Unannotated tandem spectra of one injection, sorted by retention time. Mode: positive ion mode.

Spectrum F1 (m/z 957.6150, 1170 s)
Ion m/z    Int.
957.615    100
955.601    3
677.373    1

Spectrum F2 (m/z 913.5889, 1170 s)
Ion m/z    Int.
913.589    100
911.575    3
633.346    1

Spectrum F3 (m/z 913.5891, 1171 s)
Ion m/z    Int.
913.590    100
911.579    3

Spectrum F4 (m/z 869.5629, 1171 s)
Ion m/z    Int.
869.562    100
867.552    3
589.323    1

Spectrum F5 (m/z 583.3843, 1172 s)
Ion m/z    Int.
583.383    100
319.138    5
581.363    3
581.861    2

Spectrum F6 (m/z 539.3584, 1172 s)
Ion m/z    Int.
539.358    100
537.336    6
275.111    4
89.060     4
537.836    4
133.086    2
523.362    2

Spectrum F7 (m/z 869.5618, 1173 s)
Ion m/z    Int.
869.562    100
867.552    4
867.605    2
309.281    1

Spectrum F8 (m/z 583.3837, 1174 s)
Ion m/z    Int.
583.384    100
581.863    3
133.087    3
581.362    2
309.281    2
89.060     2
319.137    2

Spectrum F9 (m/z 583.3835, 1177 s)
Ion m/z    Int.
583.384    100
309.281    1
581.365    1
581.403    1
581.863    1
89.060     1
133.086    1
81.070     1
539.357    1

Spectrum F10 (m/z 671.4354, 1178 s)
Ion m/z    Int.
671.436    100
669.423    2
669.453    1
669.920    1
309.281    1
89.060     1

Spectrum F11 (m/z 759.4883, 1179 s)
Ion m/z    Int.
759.488    100
401.301    3
283.264    1
757.498    1
402.306    1
309.281    1
757.976    1

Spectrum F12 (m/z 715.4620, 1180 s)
Ion m/z    Int.
715.461    100
321.317    2
283.265    1
339.327    1
303.306    1
322.319    1
69.070     1
71.085     1
713.437    1
133.087    1

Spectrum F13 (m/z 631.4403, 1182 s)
Ion m/z    Int.
631.441    100
631.790    1

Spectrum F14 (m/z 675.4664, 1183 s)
Ion m/z    Int.
675.468    100
419.226    1

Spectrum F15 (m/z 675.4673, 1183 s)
Ion m/z    Int.
675.468    100
419.225    1

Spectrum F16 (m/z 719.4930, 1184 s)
Ion m/z    Int.
719.494    100
463.253    1

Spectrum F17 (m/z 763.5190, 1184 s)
Ion m/z    Int.
763.520    100
507.279    2

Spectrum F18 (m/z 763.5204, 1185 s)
Ion m/z    Int.
763.520    100
507.279    2

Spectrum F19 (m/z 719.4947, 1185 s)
Ion m/z    Int.
719.495    100
463.253    1

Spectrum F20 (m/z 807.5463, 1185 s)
Ion m/z    Int.
807.546    100
551.305    2
552.309    1

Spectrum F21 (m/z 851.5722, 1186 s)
Ion m/z    Int.
851.572    100
595.331    2
596.334    1

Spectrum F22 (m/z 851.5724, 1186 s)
Ion m/z    Int.
851.573    100
595.331    2
596.335    1

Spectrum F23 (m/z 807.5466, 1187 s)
Ion m/z    Int.
807.547    100
551.306    2

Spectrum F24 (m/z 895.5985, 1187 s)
Ion m/z    Int.
895.600    100
639.358    2
640.362    1

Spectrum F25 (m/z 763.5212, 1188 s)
Ion m/z    Int.
763.520    100
507.280    1

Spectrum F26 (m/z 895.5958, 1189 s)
Ion m/z    Int.
895.599    100
639.357    2

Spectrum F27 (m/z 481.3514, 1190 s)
Ion m/z    Int.
481.353    100
283.265    3
89.060     1
284.268    1
133.087    1

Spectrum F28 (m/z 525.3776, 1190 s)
Ion m/z    Int.
525.379    100
283.264    2

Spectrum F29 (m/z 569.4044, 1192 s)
Ion m/z    Int.
569.406    100
569.732    2
569.360    1
569.861    1

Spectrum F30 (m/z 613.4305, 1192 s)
Ion m/z    Int.
613.433    100
613.771    2
613.677    1

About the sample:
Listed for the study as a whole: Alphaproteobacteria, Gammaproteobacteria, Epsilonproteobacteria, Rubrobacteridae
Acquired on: maXis
Method: C18 reversed phase, positive ESI, maXis QToF
Extract: acetone extract of biomass
Material: bacterial cells
Project: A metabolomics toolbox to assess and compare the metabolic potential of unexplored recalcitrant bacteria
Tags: recalcitrant bacteria, marine bacteria, soil bacteria, novel bacteria species
